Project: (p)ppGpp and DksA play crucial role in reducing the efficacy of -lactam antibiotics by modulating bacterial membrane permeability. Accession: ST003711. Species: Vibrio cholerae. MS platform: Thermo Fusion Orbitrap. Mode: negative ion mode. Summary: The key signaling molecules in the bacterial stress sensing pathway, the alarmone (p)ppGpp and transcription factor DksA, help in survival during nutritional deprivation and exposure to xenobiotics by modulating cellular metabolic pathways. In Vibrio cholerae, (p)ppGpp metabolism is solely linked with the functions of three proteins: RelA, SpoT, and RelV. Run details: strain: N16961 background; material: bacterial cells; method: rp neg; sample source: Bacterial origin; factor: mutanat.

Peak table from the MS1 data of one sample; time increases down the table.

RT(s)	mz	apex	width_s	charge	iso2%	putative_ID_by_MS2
689	351.2904	6.3e4	7	-	-	C22H39O3-
691	353.2157	3.7e4	43	1	-
693	339.2001	1.1e7	19	1	4
694	688.4926	5.9e6	34	1	9
696	209.0043	3.7e4	99	-	-
698	303.2001	5.3e4	14	1	-
700	381.2318	2.0e5	11	1	-
700	407.1875	1.1e5	21	1	5
703	756.4799	2.8e5	34	1	10
703	226.9949	5.3e4	99	-	-	C5H2F7O2-
703	68.9955	4.6e4	135	-	-
705	509.2886	1.8e5	11	1	-
705	824.4678	5.4e4	18	1	18
707	158.9784	1.8e5	60	1	-
707	194.9886	4.9e4	103	-	-
707	176.9980	4.2e4	101	-	-
709	115.9205	6.8e5	64	-	-
709	130.9440	4.2e5	64	-	-
709	100.9334	4.0e5	62	-	-
709	645.4505	1.3e5	46	1	8	PA 32:1, C35H67O8P [M-H]-
709	132.9233	1.2e5	64	-	-
709	818.4507	9.1e4	16	1	11
709	116.9207	8.5e4	60	-	-
709	110.9756	7.4e4	60	-	-
709	747.5111	6.1e4	51	-	-
709	716.5242	5.2e4	21	-	-
709	131.9442	4.7e4	66	-	-
709	101.9336	4.5e4	62	-	-
709	99.9256	4.4e4	62	-	-
709	113.9261	3.4e4	64	-	-
709	787.4748	3.3e4	23	-	-
710	144.9233	6.7e4	64	-	-
710	425.2580	6.6e4	13	1	-
710	751.4884	5.0e4	30	1	-
710	886.4385	4.2e4	14	1	-
710	144.9917	4.1e4	208	-	-
710	632.4300	3.8e4	14	1	-
712	178.9489	3.9e4	30	-	-
714	174.9560	1.7e6	32	1	1
714	304.9142	2.4e5	18	1	-
714	288.9367	6.4e4	23	-	-
714	162.8390	4.7e4	18	-	-
714	160.9763	3.5e4	46	-	-
716	372.9016	1.1e5	20	1	-
716	146.9612	1.0e5	32	-	-
716	160.8419	4.8e4	16	-	-
718	170.8332	5.8e5	14	1	51
718	242.9437	3.8e5	36	1	2
718	168.8362	3.8e5	14	-	-
718	164.9272	1.4e5	27	-	-
718	174.8290	1.2e5	16	-	-
718	136.8721	7.6e4	16	-	-
718	180.8620	6.9e4	18	-	-
718	134.8751	6.0e4	16	-	-
718	178.8650	5.8e4	18	-	-
718	174.8272	5.2e4	16	1	79
718	321.9044	5.0e4	21	-	-
718	166.9243	4.3e4	29	-	-
718	138.8690	3.3e4	16	-	-
718	799.4540	3.3e4	23	1	-
719	191.9462	2.0e5	32	-	-
719	310.9312	1.5e5	37	1	-
719	440.8891	8.8e4	23	-	-
719	197.8522	6.6e4	16	-	-
719	195.8552	5.4e4	16	-	-
719	327.9213	5.2e4	39	-	-
719	232.9148	4.9e4	30	-	-
719	300.9024	3.9e4	30	-	-
721	259.9338	9.3e4	37	-	-
721	508.8765	5.6e4	25	-	-
721	198.9227	4.3e4	32	-	-
721	208.9365	3.4e4	32	-	-
723	378.9186	1.2e5	39	1	-
723	294.9536	3.3e4	48	-	-
725	119.9468	9.5e4	85	-	-
725	154.9327	4.0e4	32	-	-
726	446.9061	5.3e4	39	-	-
726	215.9218	4.8e4	32	-	-
726	368.8898	3.6e4	34	-	-
728	226.9660	6.1e4	53	-	-
728	543.2133	4.9e4	25	1	-
728	395.9089	4.7e4	37	-	-
730	514.8935	4.6e4	36	-	-
734	265.9508	4.1e4	76	-	-
734	238.9318	4.0e4	59	-	-
737	248.9606	1.5e5	64	-	-
737	316.9481	8.6e4	60	-	-
739	333.9383	4.0e4	60	-	-
741	102.9566	9.2e4	71	-	-
741	384.9356	4.6e4	51	-	-
760	130.9440	3.8e4	21	-	-
762	152.9784	3.9e4	55	-	-
765	93.0077	4.3e4	9	-	-
767	111.0198	3.9e4	9	-	-
769	145.9307	4.8e4	32	-	-
771	87.0086	5.1e4	27	-	-
771	122.0246	4.0e4	12	-	-
773	132.8677	5.7e4	57	-	-
780	122.0246	4.5e4	9	-	-
780	96.9694	3.6e4	53	-	-
787	146.9385	3.5e4	75	-	-
789	102.9566	6.2e4	20	-	-
796	122.0246	4.7e4	20	-	-
798	190.9284	2.7e5	7	-	-
798	187.8609	2.0e5	7	-	-
798	189.8580	1.3e5	7	-	-
798	160.8419	1.1e5	9	-	-
798	162.8390	1.0e5	7	-	-
798	214.8800	8.9e4	7	-	-
798	207.9186	4.8e4	7	-	-
798	258.9161	4.7e4	7	-	-
798	326.9036	4.1e4	7	-	-
798	180.8996	3.8e4	7	-	-
810	96.9694	3.8e4	30	-	-
810	132.8677	3.4e4	9	-	-
817	96.9694	3.4e4	18	-	-
822	122.0246	4.6e4	12	-	-
826	207.8367	3.7e4	48	-	-
